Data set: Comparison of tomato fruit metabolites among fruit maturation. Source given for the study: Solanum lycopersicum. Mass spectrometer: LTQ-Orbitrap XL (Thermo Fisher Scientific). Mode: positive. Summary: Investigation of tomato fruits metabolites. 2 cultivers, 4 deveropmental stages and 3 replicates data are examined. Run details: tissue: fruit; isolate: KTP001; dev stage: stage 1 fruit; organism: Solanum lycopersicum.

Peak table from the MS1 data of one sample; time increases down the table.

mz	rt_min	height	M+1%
319.489	21.99	7.4e4	45
190.062	21.99	4.8e4	-
190.071	21.99	4.7e4	-
190.044	21.99	4.5e4	-
190.087	21.99	4.5e4	-
190.050	21.99	4.4e4	-
190.040	21.99	4.3e4	-
190.037	21.99	4.3e4	-
190.078	21.99	4.2e4	-
190.075	21.99	4.1e4	-
501.733	21.99	4.0e4	-
190.084	21.99	3.9e4	-
190.093	21.99	3.9e4	-
190.027	21.99	3.8e4	-
190.030	21.99	3.7e4	-
301.165	21.99	3.6e4	-
818.413	21.99	3.6e4	-
327.048	22.01	1.0e5	-
229.627	22.01	6.4e4	-
577.936	22.01	5.0e4	-
215.128	22.01	4.6e4	-
486.716	22.01	3.8e4	44
190.081	22.01	3.6e4	-
199.306	22.01	3.5e4	-
470.747	22.03	8.6e4	69
289.092	22.03	7.4e4	-
577.921	22.03	5.5e4	-
919.552	22.03	5.4e4	-
190.068	22.03	5.1e4	-
190.047	22.03	4.9e4	-
121.101	22.03	3.4e4	-
810.415	22.06	1.9e5	45
482.787	22.06	5.7e4	-
190.053	22.06	5.3e4	-
577.902	22.06	4.3e4	-
235.174	22.06	4.2e4	-
327.056	22.08	7.2e4	-
578.087	22.10	3.3e4	-
482.285	22.12	9.9e4	-
578.030	22.12	4.0e4	-
577.997	22.12	3.9e4	-
534.291	22.17	2.5e5	59
548.306	22.19	9.4e4	52
296.106	22.19	4.3e4	-
578.159	22.19	3.9e4	-
284.128	22.22	5.5e4	-
199.297	22.22	5.4e4	-
578.040	22.25	3.3e4	-
457.155	22.28	1.4e5	23
235.176	22.28	4.8e4	-
542.288	22.31	1.8e5	43
448.342	22.31	1.1e5	37
781.329	22.34	9.4e4	-
670.416	22.34	4.7e4	-
679.297	22.37	6.6e4	35
650.390	22.40	5.9e4	41
327.046	22.43	5.2e4	-
782.333	22.43	4.7e4	-
888.495	22.46	7.3e4	52
199.296	22.46	6.7e4	-
652.406	22.53	4.9e4	-
288.253	22.59	4.1e4	-
253.143	22.59	3.6e4	-
327.049	22.62	5.5e4	-
552.280	22.65	5.1e4	-
327.063	22.78	4.5e4	-
213.112	22.81	4.0e4	-
130.008	22.81	3.6e4	-
126.055	22.90	6.7e4	-
124.039	22.90	3.5e4	-
578.109	22.90	3.4e4	-
327.053	22.93	4.7e4	-
577.989	22.93	3.5e4	-
951.480	22.96	7.0e4	47
577.852	22.96	3.5e4	-
241.071	22.99	7.4e4	-
577.903	22.99	5.5e4	-
577.997	22.99	4.2e4	-
123.173	22.99	4.2e4	-
190.061	22.99	3.8e4	-
125.096	22.99	3.5e4	-
577.309	23.01	2.5e5	63
163.060	23.01	2.3e5	5
473.754	23.01	1.0e5	45
259.081	23.01	1.0e5	-
487.166	23.01	9.2e4	-
115.039	23.01	8.1e4	-
814.458	23.01	6.9e4	44
407.733	23.01	6.6e4	-
889.240	23.01	5.1e4	38
565.771	23.01	5.0e4	53
577.947	23.01	4.6e4	-
326.706	23.01	4.5e4	73
554.780	23.01	4.4e4	81
946.501	23.01	4.3e4	-
392.728	23.01	4.2e4	65
818.412	23.01	4.0e4	65
190.051	23.01	3.8e4	-
577.965	23.01	3.7e4	-
619.208	23.01	3.7e4	-
576.302	23.04	4.5e4	-
578.084	23.04	4.1e4	-
283.154	23.04	4.1e4	-
578.074	23.04	3.8e4	-
302.196	23.06	4.0e4	-
578.126	23.06	3.7e4	-
578.050	23.06	3.4e4	-
578.095	23.06	3.3e4	-
900.496	23.12	6.5e4	55
327.068	23.15	4.3e4	-
634.395	23.18	4.1e4	-
314.139	23.21	1.6e5	18
404.264	23.21	4.3e4	-
577.848	23.21	3.4e4	-
578.014	23.24	4.5e4	-
199.300	23.27	7.3e4	-
526.293	23.34	7.6e4	53
1034.553	23.34	6.0e4	80
416.352	23.34	5.5e4	-
577.796	23.34	3.4e4	-
235.184	23.37	7.2e4	-
102.092	23.37	4.1e4	-
327.069	23.37	4.0e4	-
578.057	23.40	3.8e4	-
327.082	23.43	3.7e4	-
213.149	23.47	5.1e4	-
327.062	23.47	4.2e4	-
923.282	23.50	9.3e4	49
334.222	23.56	5.8e4	-
200.164	23.56	3.7e4	-
1110.570	23.59	1.1e5	55
199.303	23.59	6.2e4	-
465.757	23.59	4.9e4	-
487.166	23.59	4.3e4	-
130.526	23.59	3.5e4	-
163.060	23.62	1.1e5	-
569.312	23.62	1.0e5	56
259.081	23.62	4.4e4	-
1092.559	23.62	3.8e4	-
115.039	23.62	3.6e4	-
578.175	23.62	3.5e4	-
624.265	23.65	4.3e4	-
577.938	23.65	3.3e4	95
937.501	23.68	7.1e4	46
532.293	23.68	3.3e4	-
199.301	23.71	7.1e4	-
638.281	23.74	1.7e5	31
1046.553	23.74	1.0e5	57
590.405	23.74	7.8e4	48
577.815	23.74	4.0e4	-
327.061	23.81	4.2e4	-
388.175	23.84	2.1e5	24
304.158	23.84	4.7e4	-
327.084	23.93	5.6e4	-
344.149	24.00	1.7e5	26
578.007	24.00	4.2e4	-
327.087	24.00	4.0e4	-
577.924	24.00	3.9e4	-
578.035	24.00	3.5e4	-
327.076	24.06	5.1e4	-
235.186	24.09	3.6e4	-
466.265	24.12	6.7e4	36
577.913	24.12	3.5e4	-
132.004	24.15	5.7e4	-
577.991	24.18	4.3e4	-
578.044	24.31	4.4e4	-
199.301	24.34	6.8e4	-
577.939	24.34	4.1e4	-
420.259	24.37	4.0e4	-
331.205	24.40	6.3e4	-
235.175	24.40	4.6e4	-
327.055	24.43	6.8e4	-
659.271	24.46	5.6e4	51
199.302	24.50	6.2e4	-
327.069	24.50	5.6e4	-
327.073	24.53	4.6e4	-
320.207	24.56	3.8e4	-
577.955	24.56	3.6e4	-
327.084	24.62	4.2e4	-
578.123	24.65	3.8e4	-
257.138	24.65	3.4e4	-
408.259	24.69	3.5e4	-
182.985	24.72	8.8e4	-
638.281	24.72	4.9e4	37
376.233	24.72	4.4e4	-
577.968	24.75	3.6e4	-
362.217	24.78	5.2e4	-
578.090	24.78	3.4e4	-
578.141	24.78	3.3e4	-
576.389	24.81	8.7e4	-
346.222	24.81	6.1e4	-
121.101	24.81	3.7e4	-
554.288	24.84	1.8e5	61
457.155	24.84	1.3e5	-
588.265	24.84	1.3e5	27
472.342	24.84	1.2e5	29
306.191	24.84	5.7e4	-
577.841	24.84	4.1e4	-
390.249	24.84	3.5e4	-
568.304	24.87	5.3e4	53
